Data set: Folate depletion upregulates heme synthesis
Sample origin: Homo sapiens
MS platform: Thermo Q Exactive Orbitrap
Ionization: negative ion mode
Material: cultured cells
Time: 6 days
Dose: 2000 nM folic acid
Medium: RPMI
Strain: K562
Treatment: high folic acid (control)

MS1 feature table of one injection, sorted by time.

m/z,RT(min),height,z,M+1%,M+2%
149.009,11.53,1.2e5,-,-,-
282.026,11.53,1.0e5,-,-,-
119.002,11.53,9.6e4,-,-,-
192.981,11.53,8.1e4,-,-,-
213.999,11.56,6.7e5,1,8,-
332.026,11.56,1.7e5,-,-,-
643.118,11.56,1.1e5,1,23,13
371.026,11.60,3.3e5,1,11,-
357.047,11.60,2.2e5,1,11,-
195.030,11.60,2.0e5,-,-,-
178.982,11.60,1.9e5,-,-,-
300.949,11.60,1.6e5,1,12,-
303.036,11.60,1.6e5,1,13,-
305.062,11.60,1.3e5,-,-,-
359.073,11.60,9.9e4,-,-,-
222.972,11.60,9.3e4,-,-,-
360.048,11.62,1.3e5,1,19,-
277.020,11.64,3.3e5,1,11,-
236.041,11.64,2.5e5,-,-,-
465.982,11.64,1.6e5,1,13,-
401.036,11.64,1.5e5,1,19,-
290.052,11.64,1.5e5,1,10,-
243.014,11.64,1.2e5,-,-,-
137.024,11.64,1.2e5,-,-,-
317.015,11.64,1.0e5,-,-,-
167.035,11.64,9.2e4,-,-,-
344.026,11.66,1.1e5,-,-,-
168.981,11.67,3.1e5,-,-,-
179.020,11.67,3.0e5,-,-,-
297.036,11.67,2.8e5,1,15,-
239.020,11.67,1.3e5,1,18,-
346.042,11.71,8.6e5,1,17,3
205.035,11.71,3.4e5,-,-,-
236.023,11.71,3.3e5,-,-,-
145.014,11.71,2.9e5,-,-,-
142.014,11.71,2.6e5,-,-,-
379.063,11.71,2.5e5,1,18,-
127.004,11.71,2.2e5,-,-,-
124.004,11.71,2.0e5,-,-,-
274.057,11.71,1.7e5,-,-,-
275.041,11.71,1.5e5,1,4,-
374.997,11.71,1.5e5,-,-,-
308.062,11.71,1.0e5,-,-,-
251.041,11.71,1.0e5,-,-,-
358.040,11.71,9.8e4,-,-,-
144.030,11.71,9.1e4,-,-,-
450.089,11.73,1.6e5,1,21,65
480.080,11.73,8.3e4,1,11,-
189.004,11.75,5.5e5,1,7,-
78.959,11.75,4.9e5,-,-,-
209.030,11.75,2.8e5,-,-,-
649.093,11.75,2.7e5,1,22,13
170.009,11.75,2.4e5,-,-,-
99.009,11.75,2.4e5,-,-,-
504.039,11.75,2.1e5,1,13,-
333.057,11.75,2.1e5,1,11,-
313.004,11.75,2.0e5,-,-,-
244.952,11.75,1.8e5,-,-,-
167.994,11.75,1.5e5,-,-,-
347.026,11.75,1.3e5,-,-,-
223.024,11.75,1.3e5,-,-,-
183.005,11.75,1.2e5,-,-,-
383.009,11.75,1.2e5,-,-,-
655.110,11.75,1.1e5,1,19,14
275.052,11.75,9.4e4,-,-,-
233.030,11.75,9.4e4,-,-,-
226.942,11.75,9.3e4,-,-,-
611.198,11.75,8.8e4,-,-,-
611.188,11.75,8.2e4,-,-,-
633.129,11.77,6.3e5,1,27,9
165.040,11.78,5.4e5,-,-,-
219.014,11.78,3.9e5,-,-,-
306.067,11.78,3.4e5,2,26,-
126.020,11.78,1.3e5,-,-,-
293.533,11.78,9.5e4,-,-,-
275.088,11.78,8.3e4,-,-,-
304.060,11.80,8.8e4,-,-,-
264.072,11.82,2.4e5,-,-,-
86.025,11.82,1.4e5,-,-,-
292.067,11.82,8.2e4,-,-,-
270.939,11.85,7.7e5,-,-,-
209.976,11.85,4.9e5,-,-,-
500.068,11.85,4.7e5,1,22,-
287.953,11.85,4.5e5,-,-,-
72.993,11.85,4.0e5,-,-,-
434.038,11.85,3.4e5,1,12,-
588.075,11.85,3.3e5,1,22,-
162.004,11.85,3.0e5,-,-,-
233.011,11.85,2.9e5,-,-,-
245.030,11.85,2.7e5,1,10,-
269.942,11.85,2.1e5,-,-,-
188.020,11.85,2.0e5,-,-,-
215.020,11.85,1.8e5,-,-,-
200.965,11.85,1.8e5,-,-,-
293.956,11.85,1.5e5,-,-,-
371.933,11.85,1.4e5,-,-,-
221.938,11.85,1.4e5,-,-,-
348.916,11.85,1.4e5,-,-,-
311.052,11.85,1.3e5,1,14,-
329.063,11.85,1.2e5,1,6,-
